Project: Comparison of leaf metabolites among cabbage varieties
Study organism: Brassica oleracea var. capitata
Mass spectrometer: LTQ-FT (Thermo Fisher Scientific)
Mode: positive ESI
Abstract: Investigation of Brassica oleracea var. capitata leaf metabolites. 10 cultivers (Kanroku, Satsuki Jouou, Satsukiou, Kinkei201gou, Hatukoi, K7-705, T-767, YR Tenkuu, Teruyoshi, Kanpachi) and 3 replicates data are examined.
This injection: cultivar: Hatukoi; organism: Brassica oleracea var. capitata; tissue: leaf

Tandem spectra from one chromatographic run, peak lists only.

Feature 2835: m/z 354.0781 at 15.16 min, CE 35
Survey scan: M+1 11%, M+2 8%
{"peakList": [[177.1153, 9], [208.0656, 10], [225.0287, 100], [279.0450, 9]]}

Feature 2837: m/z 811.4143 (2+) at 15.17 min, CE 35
{"peakList": [[666.1844, 16], [679.8216, 18], [680.4291, 50], [723.0682, 15], [736.7228, 100], [737.4771, 32], [788.3401, 18], [793.6947, 13], [1164.4999, 11], [1165.5258, 14]]}

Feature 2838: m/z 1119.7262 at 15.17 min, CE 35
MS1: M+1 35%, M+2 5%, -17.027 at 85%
{"peakList": [[457.8828, 24], [567.8322, 78], [888.0002, 78], [891.5425, 72], [899.1295, 100]]}

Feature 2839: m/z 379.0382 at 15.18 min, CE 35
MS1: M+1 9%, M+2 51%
{"peakList": [[309.9744, 33], [310.9829, 100]]}

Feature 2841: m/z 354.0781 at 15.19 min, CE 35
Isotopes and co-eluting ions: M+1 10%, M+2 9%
{"peakList": [[177.0674, 8], [207.9892, 12], [225.0269, 100], [279.0347, 11]]}

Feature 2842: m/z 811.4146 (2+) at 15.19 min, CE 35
{"peakList": [[665.8646, 7], [666.6453, 8], [680.1320, 46], [681.0029, 11], [722.7446, 10], [736.6805, 100], [737.4561, 22], [788.5592, 17], [1164.5225, 13], [1165.5781, 14]]}

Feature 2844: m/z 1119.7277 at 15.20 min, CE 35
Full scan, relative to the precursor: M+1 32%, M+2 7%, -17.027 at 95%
{"peakList": [[402.2579, 14], [609.3903, 10], [648.5215, 100], [810.4281, 35], [823.9146, 16], [1009.7728, 14], [1047.8307, 9], [1078.1864, 57], [1087.6257, 9]]}

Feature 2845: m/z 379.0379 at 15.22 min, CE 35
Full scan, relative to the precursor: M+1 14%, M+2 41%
{"peakList": [[309.9862, 33], [310.9875, 100]]}

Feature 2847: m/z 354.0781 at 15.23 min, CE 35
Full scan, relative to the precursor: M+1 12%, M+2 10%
{"peakList": [[177.0697, 8], [208.0208, 13], [225.0248, 100], [279.0786, 12]]}

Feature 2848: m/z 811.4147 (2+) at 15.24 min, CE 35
{"peakList": [[666.1021, 16], [680.0872, 60], [680.9465, 18], [722.7164, 17], [736.2756, 42], [736.9637, 100], [788.5968, 20], [793.1819, 9], [1164.5459, 18], [1165.5729, 18]]}

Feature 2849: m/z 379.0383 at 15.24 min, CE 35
{"peakList": [[309.9853, 33], [310.9785, 100]]}

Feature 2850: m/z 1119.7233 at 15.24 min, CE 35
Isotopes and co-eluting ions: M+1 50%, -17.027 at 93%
{"peakList": [[753.4795, 100], [779.7686, 85], [859.3007, 97], [891.4889, 65], [974.8821, 62], [1091.4707, 37], [1100.9189, 91]]}

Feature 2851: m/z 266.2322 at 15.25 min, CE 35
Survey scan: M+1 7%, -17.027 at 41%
{"peakList": [[166.0930, 6], [167.1029, 11], [173.9905, 5], [175.2123, 4], [202.0926, 42], [238.0267, 100], [239.0724, 8], [248.1235, 15], [250.2717, 8], [251.0539, 21]]}

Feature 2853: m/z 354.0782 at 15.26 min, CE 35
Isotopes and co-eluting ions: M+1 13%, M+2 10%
{"peakList": [[177.1628, 7], [208.1161, 11], [224.9874, 100], [279.0134, 11]]}

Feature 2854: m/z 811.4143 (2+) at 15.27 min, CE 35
{"peakList": [[666.0993, 14], [680.1115, 49], [680.9606, 9], [723.1562, 10], [736.6263, 100], [737.4753, 18], [788.1701, 18], [793.3058, 8], [1164.5413, 15], [1165.6052, 12]]}

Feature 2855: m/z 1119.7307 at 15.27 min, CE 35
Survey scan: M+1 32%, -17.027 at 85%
{"peakList": [[389.1910, 12], [910.6976, 60], [1075.8518, 100]]}

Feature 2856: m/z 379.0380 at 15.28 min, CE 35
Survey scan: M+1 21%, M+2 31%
{"peakList": [[309.9635, 31], [310.9154, 100]]}

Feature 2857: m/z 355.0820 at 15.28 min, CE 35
{"peakList": [[177.0816, 9], [178.1457, 4], [207.9373, 10], [209.0134, 7], [225.0079, 100], [225.9899, 66], [279.0339, 7], [280.0636, 9]]}

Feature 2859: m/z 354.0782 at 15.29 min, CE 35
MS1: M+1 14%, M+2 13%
{"peakList": [[177.0432, 8], [208.0632, 12], [224.9929, 100], [279.1050, 12]]}

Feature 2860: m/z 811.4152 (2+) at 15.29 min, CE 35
{"peakList": [[666.5641, 9], [680.1130, 44], [680.8891, 8], [722.6791, 12], [736.6524, 100], [737.4593, 22], [788.2186, 21], [1164.4946, 13], [1165.5442, 13], [1222.5750, 6]]}

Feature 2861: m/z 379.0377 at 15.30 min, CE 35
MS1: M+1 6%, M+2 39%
{"peakList": [[310.0269, 35], [310.9794, 100]]}

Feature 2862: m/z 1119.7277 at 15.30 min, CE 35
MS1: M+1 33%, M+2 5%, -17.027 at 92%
{"peakList": [[550.1715, 28], [574.4385, 82], [682.5399, 30], [698.9670, 98], [903.7498, 29], [1008.4578, 100], [1075.9470, 20], [1091.7185, 62]]}

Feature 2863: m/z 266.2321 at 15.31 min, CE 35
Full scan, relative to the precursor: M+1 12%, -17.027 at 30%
{"peakList": [[119.0586, 7], [174.0040, 6], [202.0130, 69], [225.1494, 9], [237.9765, 100], [248.2048, 11], [249.1599, 7], [250.1233, 8], [251.0286, 25], [259.7508, 11]]}

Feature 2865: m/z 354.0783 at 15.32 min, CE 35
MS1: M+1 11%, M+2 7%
{"peakList": [[177.1450, 8], [208.0670, 11], [225.0415, 100], [279.1148, 10]]}

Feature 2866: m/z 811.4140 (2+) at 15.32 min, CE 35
{"peakList": [[666.1439, 13], [680.1026, 53], [680.9484, 10], [722.6134, 10], [736.6710, 100], [737.4894, 23], [788.5102, 15], [793.5472, 11], [1164.5138, 16], [1165.5435, 13]]}

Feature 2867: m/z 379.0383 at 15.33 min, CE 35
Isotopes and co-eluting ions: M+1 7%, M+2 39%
{"peakList": [[310.0423, 38], [310.9786, 100]]}

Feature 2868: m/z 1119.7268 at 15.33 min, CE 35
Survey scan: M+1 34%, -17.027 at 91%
{"peakList": [[338.3011, 25], [554.3527, 30], [911.3894, 100], [1091.4370, 24], [1092.6248, 21]]}

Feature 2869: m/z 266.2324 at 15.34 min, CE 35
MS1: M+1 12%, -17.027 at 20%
{"peakList": [[136.1327, 7], [166.0956, 11], [167.1187, 7], [173.9772, 8], [202.0266, 65], [237.9671, 100], [238.9220, 9], [248.1753, 12], [249.1621, 11], [250.9867, 20]]}

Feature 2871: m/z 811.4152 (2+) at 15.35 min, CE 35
{"peakList": [[666.4360, 16], [680.0828, 54], [680.9629, 15], [723.0468, 11], [736.2783, 40], [736.9744, 100], [788.1765, 23], [1065.4758, 9], [1164.4995, 16], [1165.5015, 16]]}

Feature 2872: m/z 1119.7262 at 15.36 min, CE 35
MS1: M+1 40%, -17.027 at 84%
{"peakList": [[666.0411, 16], [732.4863, 37], [946.9285, 45], [1028.1925, 88], [1087.2460, 100], [1087.8527, 31], [1088.7208, 26]]}
